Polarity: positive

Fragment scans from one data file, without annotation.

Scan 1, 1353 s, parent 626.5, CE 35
- > 25 %: 498.1	499.1	552.0	553.6	562.4	607.6	608.6	609.5	617.1	617.7

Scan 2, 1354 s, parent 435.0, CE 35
- > 25 %: 307.1
- ≤ 5 %: 378.8

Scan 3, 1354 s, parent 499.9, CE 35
- > 25 %: 315.0	490.7
- 5–25 %: 354.9	371.2	372.1	425.2	426.0	481.3	482.3	491.4

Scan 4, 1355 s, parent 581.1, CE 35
- > 25 %: 572.6
- 5–25 %: 431.0	453.1	470.8	507.0	508.4	517.3	562.3	563.3	564.1

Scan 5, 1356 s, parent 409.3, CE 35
- > 25 %: 294.2	351.9
- 5–25 %: 280.9	345.8	350.2	353.1	369.8	391.3	392.2	394.2

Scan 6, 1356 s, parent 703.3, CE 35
- > 25 %: 307.0	435.1	575.2	639.0	684.8
- 5–25 %: 558.1	574.6	592.8	628.7	693.7

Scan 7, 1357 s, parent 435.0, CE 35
- > 25 %: 307.0
- ≤ 5 %: 378.9

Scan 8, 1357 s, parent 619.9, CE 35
- > 25 %: 436.3	491.9	556.5	574.4	601.6	602.4	610.4	611.3
- 5–25 %: 491.1	555.4

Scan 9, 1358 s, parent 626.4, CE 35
- > 25 %: 553.6	607.4	608.5	617.3
- 5–25 %: 498.0	499.0	562.2	563.0	609.7	618.0

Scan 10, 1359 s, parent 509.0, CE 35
- > 25 %: 435.0
- ≤ 5 %: 345.0	381.2	491.1	500.7

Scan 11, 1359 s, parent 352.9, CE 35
- > 25 %: 224.8	226.8	242.8	278.8	288.9	296.8	335.1
- 5–25 %: 225.8	314.7	342.9

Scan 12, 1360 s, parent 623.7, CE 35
- > 25 %: 344.2	605.4	606.5
- 5–25 %: 263.1	326.3	332.1	403.3	431.1	434.9	495.1

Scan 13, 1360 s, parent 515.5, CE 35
- > 25 %: 175.0	257.1	497.5	498.4
- 5–25 %: 242.1	271.2	274.1	341.2	365.0	441.1

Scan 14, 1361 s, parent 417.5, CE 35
- > 25 %: 175.1	176.1	204.9	214.9	231.9	342.9	345.0	354.0	399.3	400.3

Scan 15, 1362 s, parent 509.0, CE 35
- > 25 %: 434.9
- 5–25 %: 345.1	381.0
- ≤ 5 %: 215.0	499.7	500.6

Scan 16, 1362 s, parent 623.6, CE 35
- > 25 %: 344.3	605.5	606.4
- 5–25 %: 263.1	326.2	332.3	403.2	431.4	435.0	495.1

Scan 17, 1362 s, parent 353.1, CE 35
- > 25 %: 224.9	226.9	244.7	289.0	296.8	335.1
- 5–25 %: 225.9	242.9	262.6	279.0

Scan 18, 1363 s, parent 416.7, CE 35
- > 25 %: 175.0	254.2	399.4
- 5–25 %: 237.2	242.2	345.0	363.3	398.3
- ≤ 5 %: 204.9	250.1

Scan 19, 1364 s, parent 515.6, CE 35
- > 25 %: 175.0	242.0	257.2	498.5
- 5–25 %: 225.0	271.2	274.2	341.1	497.4	499.4

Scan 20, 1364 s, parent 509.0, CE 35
- > 25 %: 434.9
- 5–25 %: 345.0	381.0
- ≤ 5 %: 307.0	398.7	490.7	499.8	500.6

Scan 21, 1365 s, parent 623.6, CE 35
- > 25 %: 344.2	605.5	606.4
- 5–25 %: 263.1	326.2	332.2	403.2	431.2	435.1	495.1

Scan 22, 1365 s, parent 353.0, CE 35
- > 25 %: 224.7	225.8	226.8	242.8	244.8	289.0	296.9	334.9
- 5–25 %: 278.8	314.8

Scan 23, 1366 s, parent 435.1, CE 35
- > 25 %: 307.1

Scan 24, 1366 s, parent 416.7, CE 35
- > 25 %: 175.0	254.2	399.4
- 5–25 %: 157.9	237.2	242.2	250.1	363.4	398.3
- ≤ 5 %: 204.9

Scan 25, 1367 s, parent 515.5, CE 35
- > 25 %: 175.0	257.1	497.4	498.4
- 5–25 %: 242.0	271.2	274.2	341.1	385.3	499.4

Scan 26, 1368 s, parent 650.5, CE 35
- > 25 %: 363.3	605.6	606.5	607.5	632.6	633.4	634.4
- 5–25 %: 522.0	558.0	559.8

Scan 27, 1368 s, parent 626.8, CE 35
- > 25 %: 498.9	553.7	558.9	562.6	609.3	617.7
- 5–25 %: 477.1	552.5	563.5	608.3

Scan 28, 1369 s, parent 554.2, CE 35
- > 25 %: 413.4	545.0
- 5–25 %: 340.4	404.4	414.1	426.1	471.5	489.8	493.4	536.3

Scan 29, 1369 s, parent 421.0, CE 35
- > 25 %: 306.9	330.8	345.0	346.1	376.9	377.9	402.2	403.1	411.7	420.9

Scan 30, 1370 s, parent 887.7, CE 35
- > 25 %: 759.0	759.7	812.6	813.8
- 5–25 %: 702.2	712.8	737.8	760.5	766.7	869.8

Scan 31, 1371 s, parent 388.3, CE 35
- > 25 %: 258.0	259.9	277.8	314.8	324.8	329.0	343.0	369.9	370.9	379.6

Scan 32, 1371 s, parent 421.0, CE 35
- > 25 %: 307.1	308.5	344.9	346.1	346.9	377.0	402.2	403.0	411.5	412.4

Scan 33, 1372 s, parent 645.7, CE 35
- > 25 %: 518.0	581.5	627.5	636.4
- 5–25 %: 489.3	517.2	572.7	585.5	628.5	637.2

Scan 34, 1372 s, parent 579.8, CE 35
- > 25 %: 308.9	429.1	451.1	452.2	504.7	559.3	561.4	562.2	569.8	570.7

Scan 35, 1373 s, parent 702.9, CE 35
- > 25 %: 307.2	434.8	575.2
- 5–25 %: 553.1	558.1	574.3	629.0	638.7	684.3	685.2

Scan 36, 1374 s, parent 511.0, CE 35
- > 25 %: 307.0	345.0	382.9	436.9
- 5–25 %: 400.7	419.0	436.1	492.3	493.2	501.5

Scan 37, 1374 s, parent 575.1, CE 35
- > 25 %: 307.0	447.0	500.8	558.2	565.7
- 5–25 %: 389.9	425.2	457.0	556.7	557.6

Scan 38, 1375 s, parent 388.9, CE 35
- > 25 %: 260.8	314.9	329.1
- 5–25 %: 331.1	332.7	361.0	370.5	371.3	379.1	388.6

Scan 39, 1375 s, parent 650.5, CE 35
- > 25 %: 363.3	606.4	607.5	632.2	633.3	634.3
- 5–25 %: 516.3	522.0	605.7	641.4

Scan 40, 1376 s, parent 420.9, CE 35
- > 25 %: 306.9	345.0	346.0	356.2	364.9	376.9	378.0	402.1	403.1	411.5

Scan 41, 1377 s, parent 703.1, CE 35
- > 25 %: 307.2	434.9	575.0	628.8	684.4	693.7
- 5–25 %: 553.0	558.2	575.8	685.3

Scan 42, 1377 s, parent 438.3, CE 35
- > 25 %: 310.0	311.1	346.1
- 5–25 %: 307.0	327.9	328.7	344.9	364.1	392.9	420.2

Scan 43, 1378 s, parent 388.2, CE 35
- > 25 %: 258.1	260.1	277.7	314.9	325.0	329.1	342.9	370.0	371.0	379.3

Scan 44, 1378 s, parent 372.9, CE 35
- > 25 %: 243.0
- 5–25 %: 260.6	316.9	372.9
- ≤ 5 %: 187.9	245.0	298.0	299.0	345.0	354.9

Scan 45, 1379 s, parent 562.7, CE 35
- > 25 %: 553.7
- 5–25 %: 544.9	554.6
- ≤ 5 %: 435.1	489.7	498.3	545.6

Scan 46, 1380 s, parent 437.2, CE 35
- > 25 %: 345.0
- 5–25 %: 309.0
- ≤ 5 %: 307.0	362.7	408.4

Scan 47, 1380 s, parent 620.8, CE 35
- > 25 %: 436.2	471.0	493.0	546.8	556.9	575.4	602.5	603.2	611.5
- 5–25 %: 492.1

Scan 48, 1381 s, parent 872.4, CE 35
- > 25 %: 686.6	744.0	779.9	797.0	797.7
- 5–25 %: 697.8	721.7	751.7	808.8	854.5

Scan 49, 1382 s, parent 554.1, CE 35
- > 25 %: 413.5	545.1
- 5–25 %: 355.2	404.4	426.1	471.5	489.9	493.4	535.7	536.5

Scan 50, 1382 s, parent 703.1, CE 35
- > 25 %: 307.0	435.0	575.2	684.8	694.2
- 5–25 %: 553.1	574.5	628.8	638.6	639.7

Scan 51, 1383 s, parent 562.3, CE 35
- > 25 %: 553.7
- 5–25 %: 489.8	544.4	545.0
- ≤ 5 %: 480.4	497.8	498.5

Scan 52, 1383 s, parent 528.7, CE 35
- > 25 %: 400.0	454.0	454.9	465.1	511.2	519.2	520.0
- 5–25 %: 379.0	401.1	510.2

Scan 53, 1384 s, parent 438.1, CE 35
- > 25 %: 309.9	345.1	346.0	420.3
- 5–25 %: 294.2	307.2	311.0	364.1	378.1	428.8

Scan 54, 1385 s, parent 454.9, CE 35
- > 25 %: 269.8
- 5–25 %: 242.9	287.7	344.9
- ≤ 5 %: 260.6	287.0	299.0	391.1	409.0	454.6

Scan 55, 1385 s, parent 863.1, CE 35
- > 25 %: 666.7	734.9	742.9	770.8	778.9	788.6	844.7
- 5–25 %: 677.8	780.7	798.8

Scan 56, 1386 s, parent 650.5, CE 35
- > 25 %: 363.2	606.5	607.5	632.4	633.4	634.3
- 5–25 %: 522.1	523.2	590.4	605.8

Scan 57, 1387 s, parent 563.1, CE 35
- > 25 %: 553.9
- 5–25 %: 544.9	545.6	554.6
- ≤ 5 %: 435.0	480.6

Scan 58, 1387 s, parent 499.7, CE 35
- > 25 %: 489.8	490.6
- 5–25 %: 315.0	349.1	371.0	424.9	435.6	481.2	482.1
- ≤ 5 %: 372.1

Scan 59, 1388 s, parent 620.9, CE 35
- > 25 %: 436.2	471.2	493.1	546.6	556.6	602.4	603.3	611.8
- 5–25 %: 510.7	564.5

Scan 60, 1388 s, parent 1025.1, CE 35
- > 25 %: 804.5	896.7	897.6	900.8	954.0	1007.1	1007.7	1010.2
- 5–25 %: 950.7	983.1
